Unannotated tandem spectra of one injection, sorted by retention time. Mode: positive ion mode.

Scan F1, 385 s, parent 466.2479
mz,intensity
121.061,100
231.127,14
346.193,39
347.202,13
347.253,17

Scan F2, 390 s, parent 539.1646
mz,intensity
81.075,6
105.070,6
133.072,9
145.050,4
151.073,15
161.059,13
163.038,38
164.056,7
169.083,5
179.071,100
180.074,24
181.051,57
182.048,5
197.080,71
198.079,9
315.737,4
351.095,4
377.125,5

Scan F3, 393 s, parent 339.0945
mz,intensity
69.033,5
81.032,5
85.028,8
89.035,7
93.071,7
95.086,4
97.031,4
109.023,5
117.032,7
133.098,5
145.028,25
147.118,5
149.057,4
177.055,100
178.058,11
179.062,4
222.159,4
301.183,4

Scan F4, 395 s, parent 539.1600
mz,intensity
81.072,4
109.064,6
133.067,5
135.075,4
151.075,15
161.058,10
163.039,30
164.043,4
169.087,4
177.052,7
179.069,100
180.075,6
181.050,50
182.054,6
197.081,46
198.086,6
377.089,14
378.101,3

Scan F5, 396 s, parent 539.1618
mz,intensity
127.035,4
133.064,8
151.074,19
161.059,17
163.038,36
164.042,4
169.084,4
177.061,4
179.070,100
180.074,12
181.051,68
182.056,5
197.078,70
198.084,5
258.126,3
323.106,3
377.097,7
378.082,4

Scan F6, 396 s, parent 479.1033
mz,intensity
85.025,8
109.025,8
145.052,6
149.097,5
163.038,20
317.064,100
318.070,18

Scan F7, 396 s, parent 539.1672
mz,intensity
81.071,4
133.064,5
145.058,3
151.076,14
161.060,24
163.039,45
164.038,3
169.085,3
177.056,7
179.070,100
180.076,12
181.049,62
182.052,6
197.081,62
198.084,7
341.123,4
359.108,4
377.087,9

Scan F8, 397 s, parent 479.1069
mz,intensity
85.028,18
97.024,12
127.037,6
145.045,7
163.042,10
317.068,100
317.180,7
317.235,7
318.071,27
319.079,5
461.238,5

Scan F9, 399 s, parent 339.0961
mz,intensity
68.067,3
83.087,4
85.037,5
97.062,3
109.028,3
111.079,4
117.033,6
119.088,3
133.104,3
145.030,29
146.036,6
152.073,3
175.103,5
177.054,100
178.058,10
195.061,5
303.194,3
321.116,3

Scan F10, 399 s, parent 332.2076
mz,intensity
81.080,50
93.068,100
109.059,53
125.116,68
131.084,59
137.056,45
147.117,76
151.119,67
164.099,63
202.150,56
238.158,56
245.058,52
314.211,93

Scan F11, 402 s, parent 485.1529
mz,intensity
71.050,16
85.028,29
127.039,6
129.055,18
145.024,5
147.071,8
149.097,7
177.054,100
178.053,14
179.078,5
237.191,6
305.080,7
339.110,7
340.107,7
357.145,5

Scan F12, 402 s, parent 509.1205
mz,intensity
85.027,12
97.031,3
109.029,3
127.035,3
145.046,6
177.053,4
293.136,3
347.075,100
348.083,17

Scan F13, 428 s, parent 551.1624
mz,intensity
149.057,12
163.038,13
167.070,7
177.053,100
178.061,15
195.063,29
195.117,8
247.057,15
265.067,8
283.098,7
325.108,7
335.088,7
353.104,8
371.105,14
371.168,6
372.116,5
389.135,6
411.091,8

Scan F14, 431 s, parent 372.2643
mz,intensity
95.085,30
107.086,19
111.081,17
121.102,24
133.101,22
147.115,20
149.130,16
159.116,26
175.149,16
283.207,30
289.216,16
291.227,16
301.216,64
302.216,26
319.226,100
320.231,23
337.235,42
355.256,24

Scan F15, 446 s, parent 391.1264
mz,intensity
145.029,7
149.057,9
151.076,9
161.057,10
170.113,5
177.054,100
178.055,15
195.062,12
201.030,6
255.240,5

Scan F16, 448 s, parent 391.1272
mz,intensity
81.067,6
133.068,5
145.028,10
151.073,8
161.059,6
177.055,100
178.064,15
179.070,13
180.062,7
195.066,16
197.118,4

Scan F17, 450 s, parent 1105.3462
mz,intensity
177.056,22
179.070,9
195.066,57
196.067,8
197.081,38
341.133,6
359.149,5
371.134,5
373.130,24
374.134,6
389.120,9
391.140,100
392.141,18
393.174,5
535.188,6
553.197,22
554.193,10
554.242,6

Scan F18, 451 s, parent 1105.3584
mz,intensity
177.053,20
179.070,11
195.063,53
197.085,19
198.081,5
323.105,6
339.101,4
341.117,9
373.128,15
374.130,8
389.126,5
391.138,100
392.138,27
393.141,6
518.164,4
535.191,5
553.185,22
554.186,6

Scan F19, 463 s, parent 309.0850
mz,intensity
77.036,6
83.050,8
93.072,10
121.103,6
129.061,6
135.047,15
145.025,7
146.029,5
149.102,6
163.038,100
164.040,11
188.959,6
217.037,7

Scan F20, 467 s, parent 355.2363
mz,intensity
81.069,61
83.087,46
93.070,52
95.085,100
105.072,38
107.086,73
109.102,72
119.085,32
121.101,63
123.116,64
133.101,34
135.118,36
145.101,31
147.116,64
149.132,29
159.116,31
301.216,41
319.223,35

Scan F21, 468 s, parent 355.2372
mz,intensity
81.069,69
83.085,39
93.070,52
95.085,100
97.100,36
107.086,57
109.101,52
119.084,48
121.101,63
123.115,61
133.103,39
135.115,36
145.103,42
147.119,59
149.133,42
161.129,44
163.146,44
301.214,65

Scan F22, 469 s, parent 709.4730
mz,intensity
195.090,3
319.228,20
320.221,8
320.305,3
321.228,4
335.219,4
337.236,100
337.401,4
338.243,18
339.247,8
353.235,23
354.221,3
354.270,4
355.247,77
356.256,13
357.226,14
706.214,3

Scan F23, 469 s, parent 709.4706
mz,intensity
255.207,3
319.221,20
320.224,8
321.178,3
321.238,4
335.241,4
337.236,100
338.242,16
339.227,4
353.232,6
354.223,5
355.247,48
356.254,13
356.330,4
357.246,10
358.257,3
427.226,3
539.738,3

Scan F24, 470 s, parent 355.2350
mz,intensity
69.069,40
79.053,34
81.070,51
83.084,39
93.070,39
95.086,100
107.084,64
109.101,55
121.102,67
123.118,39
133.100,52
145.100,53
147.116,79
149.131,54
161.132,44
163.147,32
231.138,35
301.212,49

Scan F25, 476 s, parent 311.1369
mz,intensity
79.053,4
81.068,5
85.028,4
91.056,3
93.071,19
97.033,3
107.083,9
111.048,3
117.030,4
121.099,6
135.045,7
145.028,8
149.095,26
150.104,4
163.038,100
164.043,20
168.083,3
233.110,3

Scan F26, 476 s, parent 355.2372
mz,intensity
81.070,64
93.070,54
95.086,100
105.070,37
107.085,72
109.100,80
119.085,51
121.102,56
123.116,57
133.101,61
135.116,41
147.117,71
161.135,36
173.134,38
185.132,40
199.147,34
301.214,79
319.225,51

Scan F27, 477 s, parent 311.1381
mz,intensity
67.054,5
79.053,6
91.050,6
93.070,16
99.077,5
111.045,6
121.101,11
135.045,6
145.027,13
149.094,33
163.040,100
164.039,23
165.040,5
167.102,5
175.087,5
233.034,5

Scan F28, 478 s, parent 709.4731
mz,intensity
289.211,2
301.215,9
302.214,2
319.227,22
320.226,5
337.236,68
338.241,13
339.230,3
355.247,100
356.247,21
357.257,4

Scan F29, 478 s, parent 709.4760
mz,intensity
301.216,8
319.224,24
320.232,6
337.236,77
338.240,16
339.243,3
355.248,100
356.254,19
357.255,3

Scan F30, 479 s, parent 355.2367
mz,intensity
81.069,56
93.070,65
95.085,100
107.086,65
109.100,75
119.086,35
121.101,58
123.117,41
133.101,47
135.115,33
147.117,62
149.131,33
159.118,34
161.132,41
163.148,31
173.132,35
185.133,31
301.216,47

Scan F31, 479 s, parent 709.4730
mz,intensity
301.215,10
319.225,26
320.232,4
337.236,82
338.240,16
355.249,100
356.251,23
357.258,3
371.245,2

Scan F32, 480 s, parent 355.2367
mz,intensity
81.070,64
93.070,82
95.086,100
105.071,48
107.086,95
109.101,85
119.085,64
121.101,75
123.117,50
133.100,61
135.117,48
147.116,78
149.132,45
159.116,43
161.132,51
163.149,54
231.139,46
301.216,58

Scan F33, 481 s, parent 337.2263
mz,intensity
81.069,56
83.086,55
93.070,100
95.086,84
97.103,26
105.070,48
107.086,60
109.101,34
119.084,46
121.101,42
123.115,40
131.084,34
133.101,47
145.100,29
147.117,33
149.132,35
159.118,30
301.218,30

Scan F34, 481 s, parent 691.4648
mz,intensity
274.316,2
283.198,4
301.210,10
317.215,4
319.226,23
320.226,4
323.274,2
337.236,100
337.694,2
338.238,26
338.289,5
338.355,3
339.243,4
353.224,4
355.245,48
356.248,10

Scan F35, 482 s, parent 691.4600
mz,intensity
123.115,5
210.159,4
227.156,4
301.214,9
301.256,10
317.195,5
318.204,4
319.228,21
320.230,9
335.216,4
337.241,100
337.378,4
338.250,24
339.247,4
354.223,4
355.247,56
356.257,12
357.210,3

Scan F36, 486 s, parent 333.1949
mz,intensity
79.054,47
81.069,100
91.055,42
93.070,81
95.086,53
105.071,51
107.085,73
109.102,39
119.085,48
121.067,43
131.086,51
133.101,45
143.085,39
145.099,69
147.114,54
151.076,48
159.116,41
318.036,57

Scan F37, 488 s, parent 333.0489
mz,intensity
69.070,8
79.054,8
81.071,19
93.069,16
95.084,12
105.071,14
107.084,12
109.101,8
119.085,13
121.101,8
131.084,9
133.101,12
145.101,12
147.116,9
151.075,9
159.116,10
318.036,100
319.041,18

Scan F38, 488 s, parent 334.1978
mz,intensity
81.071,16
93.069,15
95.085,17
105.070,8
107.086,14
109.101,10
119.085,12
121.102,8
131.084,8
133.099,10
135.115,8
145.101,10
147.115,12
151.074,6
159.116,9
290.038,6
318.036,100
319.040,17

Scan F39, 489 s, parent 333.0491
mz,intensity
69.069,4
79.054,4
81.069,9
93.070,7
95.084,5
105.070,6
107.085,7
119.086,4
121.101,4
131.087,4
133.099,6
145.102,6
147.117,4
153.019,4
159.115,5
290.040,5
318.036,100
319.040,18

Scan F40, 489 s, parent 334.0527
mz,intensity
69.071,6
81.070,9
91.054,5
93.070,7
95.086,8
105.071,6
107.086,8
119.085,6
121.103,8
123.114,5
133.100,7
135.117,5
145.102,6
147.116,7
159.114,7
290.042,5
318.037,100
319.039,19

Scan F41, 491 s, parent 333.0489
mz,intensity
81.069,6
93.070,5
95.085,2
105.069,2
107.085,4
109.101,2
119.084,3
145.100,3
151.077,2
153.018,3
159.117,3
219.027,2
273.038,2
290.042,5
301.037,3
318.036,100
319.039,17
320.040,3

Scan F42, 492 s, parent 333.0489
mz,intensity
81.070,4
93.070,6
95.086,4
105.068,4
107.084,6
119.083,3
131.085,4
133.101,4
145.102,4
153.017,4
159.116,3
289.036,3
290.040,4
301.031,3
315.194,3
318.036,100
319.042,16
320.048,3

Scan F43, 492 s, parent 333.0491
mz,intensity
79.053,3
81.069,7
91.054,4
93.070,6
95.085,6
105.070,4
107.086,4
119.086,4
121.099,4
131.084,4
133.101,4
153.018,4
159.118,4
273.038,4
290.042,4
301.033,5
318.037,100
319.041,17

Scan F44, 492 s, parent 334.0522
mz,intensity
79.053,3
81.069,9
93.070,8
95.083,5
105.069,7
107.086,7
109.101,5
119.084,4
121.101,4
131.087,5
133.103,5
145.102,5
147.116,5
151.073,4
159.115,5
301.032,4
318.036,100
319.040,18

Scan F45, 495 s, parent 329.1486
mz,intensity
69.037,11
79.052,11
81.032,8
81.072,22
85.026,8
93.034,6
93.071,15
97.026,12
109.026,15
111.043,10
119.088,10
121.101,59
122.101,5
127.039,7
149.096,100
150.100,20
167.103,26
318.065,6

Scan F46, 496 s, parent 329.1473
mz,intensity
69.032,9
79.054,10
81.032,7
81.070,18
85.029,9
93.034,9
93.069,27
94.072,7
97.029,11
109.033,7
111.044,9
121.100,29
125.056,9
127.054,4
149.095,100
150.099,11
167.104,10
293.132,4

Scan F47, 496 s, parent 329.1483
mz,intensity
69.036,6
79.053,12
81.033,11
81.069,20
85.028,9
93.032,13
93.071,17
97.029,9
99.045,6
109.026,8
111.043,14
121.102,25
122.117,3
127.034,8
149.096,100
150.100,9
167.114,8
293.133,7

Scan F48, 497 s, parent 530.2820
mz,intensity
81.072,14
121.102,9
126.050,6
127.034,8
139.115,5
145.051,5
149.095,100
150.101,14
162.017,5
167.106,93
168.109,21
177.055,6
293.135,10
311.150,53
312.159,11
329.157,62
330.180,11

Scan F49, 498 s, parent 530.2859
mz,intensity
81.068,19
139.110,7
145.051,14
149.097,93
150.107,15
167.107,100
168.111,15
293.139,26
311.143,65
312.148,14
312.193,6
328.213,5
329.159,56
330.152,12
333.163,5

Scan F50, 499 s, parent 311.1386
mz,intensity
69.035,21
79.053,24
81.032,8
85.027,8
91.054,10
93.031,11
93.070,78
97.031,14
105.066,9
109.028,11
111.044,8
121.100,67
122.100,13
131.087,7
149.095,100
150.092,10
163.039,9
167.106,15

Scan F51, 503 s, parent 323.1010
mz,intensity
95.088,2
111.044,3
117.034,4
121.097,2
137.061,3
145.027,32
146.031,4
149.056,2
163.039,5
177.054,100
178.058,10

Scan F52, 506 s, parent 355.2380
mz,intensity
81.070,59
83.085,28
93.069,54
95.086,73
107.086,100
109.100,68
119.085,31
121.101,45
133.101,40
145.101,30
147.118,54
149.129,30
161.133,40
173.132,32
175.147,31
185.131,30
255.207,29
301.214,36

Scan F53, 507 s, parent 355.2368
mz,intensity
81.069,67
93.070,67
95.086,99
105.070,45
107.086,64
109.100,100
119.084,36
121.101,60
123.116,48
133.100,52
135.116,38
147.116,53
149.132,43
199.146,32
231.137,31
245.151,33
301.217,54
319.225,33

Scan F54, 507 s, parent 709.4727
mz,intensity
301.215,3
319.227,17
337.236,100
338.240,18
339.254,2
355.247,66
356.250,12
357.261,3

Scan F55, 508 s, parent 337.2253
mz,intensity
81.069,46
83.085,43
93.069,60
95.085,100
105.073,26
107.086,60
109.102,62
119.086,25
121.102,45
123.116,41
133.100,64
135.114,27
147.117,37
149.132,23
161.133,29
173.129,23
245.153,24
301.220,27

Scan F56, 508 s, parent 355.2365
mz,intensity
81.069,72
83.086,43
93.070,68
95.085,100
107.085,85
109.101,78
119.085,47
121.102,75
123.117,52
133.101,52
135.117,44
145.101,44
147.115,76
161.132,51
163.147,39
173.132,43
301.216,72
319.225,44

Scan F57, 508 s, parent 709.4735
mz,intensity
301.214,3
319.226,15
320.232,3
337.236,100
338.240,20
339.250,2
355.248,65
356.250,11

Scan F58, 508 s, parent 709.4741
mz,intensity
301.217,3
319.226,15
320.229,3
337.237,100
338.240,22
355.247,66
356.251,12

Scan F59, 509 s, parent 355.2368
mz,intensity
81.070,74
83.085,38
93.070,61
95.085,100
105.070,45
107.086,71
109.101,95
119.085,57
121.100,69
123.117,58
133.101,51
135.117,39
147.117,76
149.132,42
161.131,49
163.146,39
301.214,67
319.226,40

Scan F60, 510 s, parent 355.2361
mz,intensity
81.070,54
93.071,59
95.086,100
105.070,37
107.085,73
109.101,73
119.087,37
121.101,73
123.116,49
133.101,45
135.116,40
145.100,35
147.116,61
159.117,31
161.132,46
163.147,35
301.215,65
319.229,35

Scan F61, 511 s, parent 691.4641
mz,intensity
99.052,4
123.131,3
249.157,3
301.222,6
319.225,17
320.214,3
337.237,100
338.239,40
339.251,5
339.320,4
340.225,3
355.245,20
356.250,4

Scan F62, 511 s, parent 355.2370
mz,intensity
81.070,67
83.086,37
93.070,81
95.086,100
107.086,92
109.101,77
119.085,56
121.100,67
123.116,64
133.102,41
135.116,43
147.117,64
161.133,41
163.149,41
199.146,44
231.137,40
301.215,62
319.224,43

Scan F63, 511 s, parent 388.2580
mz,intensity
107.086,30
109.103,9
119.086,8
123.115,100
124.120,8
133.101,8
145.103,11
151.111,19
163.073,9
165.124,8
169.122,92
170.130,11
195.099,8
271.205,7
289.219,12
299.194,10
315.190,8
317.202,17

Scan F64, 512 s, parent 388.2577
mz,intensity
91.052,6
93.069,7
107.085,29
109.100,10
123.117,83
124.118,6
125.103,6
151.113,23
163.073,10
169.123,100
169.182,7
170.124,8
213.115,8
239.109,7
277.176,6
317.216,12
335.232,12
336.211,7

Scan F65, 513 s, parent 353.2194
mz,intensity
81.070,58
83.085,35
93.070,63
95.085,78
107.085,100
109.100,70
119.086,39
121.100,63
123.115,94
131.085,35
133.101,36
135.118,42
147.116,64
159.115,36
161.133,34
255.209,35
301.217,57
319.227,34

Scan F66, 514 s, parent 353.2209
mz,intensity
69.068,28
81.070,48
93.069,50
95.086,72
107.085,100
109.101,74
121.101,61
123.116,89
133.102,53
135.117,27
147.116,62
161.132,40
163.148,27
171.116,32
173.132,40
207.066,29
301.215,63
319.227,33

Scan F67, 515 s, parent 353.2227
mz,intensity
81.070,41
93.069,59
95.086,93
107.086,100
109.101,64
119.085,77
121.100,69
123.116,90
133.100,63
135.118,41
145.101,34
147.116,51
149.132,48
185.132,34
199.146,37
207.061,44
301.216,56
319.221,36

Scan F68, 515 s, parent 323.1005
mz,intensity
117.035,4
145.029,26
146.033,2
177.055,100
178.059,12

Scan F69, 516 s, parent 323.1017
mz,intensity
83.048,2
89.038,2
117.031,3
137.058,2
145.029,22
146.035,3
149.058,2
177.055,100
178.058,10
179.062,2

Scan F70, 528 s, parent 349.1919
mz,intensity
125.057,8
149.137,8
289.038,15
290.039,11
297.038,12
297.083,10
298.038,16
304.061,8
314.034,13
315.039,24
317.033,68
318.028,53
319.045,10
331.041,32
332.049,100
333.054,75
334.055,15
347.076,86

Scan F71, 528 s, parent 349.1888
mz,intensity
81.069,8
137.056,9
147.075,7
175.109,8
287.046,10
289.035,14
297.038,10
298.039,8
298.323,8
314.048,20
315.047,19
317.029,64
318.033,32
319.032,9
331.039,46
332.051,84
333.056,47
347.072,100

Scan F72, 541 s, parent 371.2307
mz,intensity
81.070,61
93.071,59
95.085,100
107.084,68
109.101,86
119.085,56
121.100,82
123.116,90
131.084,38
133.098,62
135.115,38
145.100,46
147.115,40
149.128,55
161.132,40
199.147,38
301.215,51
319.225,59

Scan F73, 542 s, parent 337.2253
mz,intensity
79.053,31
81.070,60
91.055,29
93.069,59
95.085,61
97.065,23
105.070,34
107.085,77
109.100,48
119.084,51
121.101,60
123.116,100
131.086,27
133.100,54
135.117,33
145.100,50
147.118,34
159.116,38

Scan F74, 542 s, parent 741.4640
mz,intensity
135.090,2
221.123,3
301.216,4
302.235,4
317.210,2
319.231,10
320.232,2
335.215,6
337.235,37
338.234,7
338.290,2
339.246,7
340.262,2
353.238,3
355.219,2
371.243,100
372.247,27
373.252,6

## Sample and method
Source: Eremophila granitica
MS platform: micrOTOF-Q II
Study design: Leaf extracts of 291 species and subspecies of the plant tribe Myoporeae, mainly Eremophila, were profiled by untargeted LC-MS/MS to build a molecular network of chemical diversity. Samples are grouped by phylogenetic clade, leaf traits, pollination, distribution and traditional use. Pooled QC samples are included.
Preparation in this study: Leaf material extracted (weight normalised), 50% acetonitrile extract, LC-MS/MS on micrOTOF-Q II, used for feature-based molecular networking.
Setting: eremean
Material: leaf extract
Phylogenetic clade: h12
Project: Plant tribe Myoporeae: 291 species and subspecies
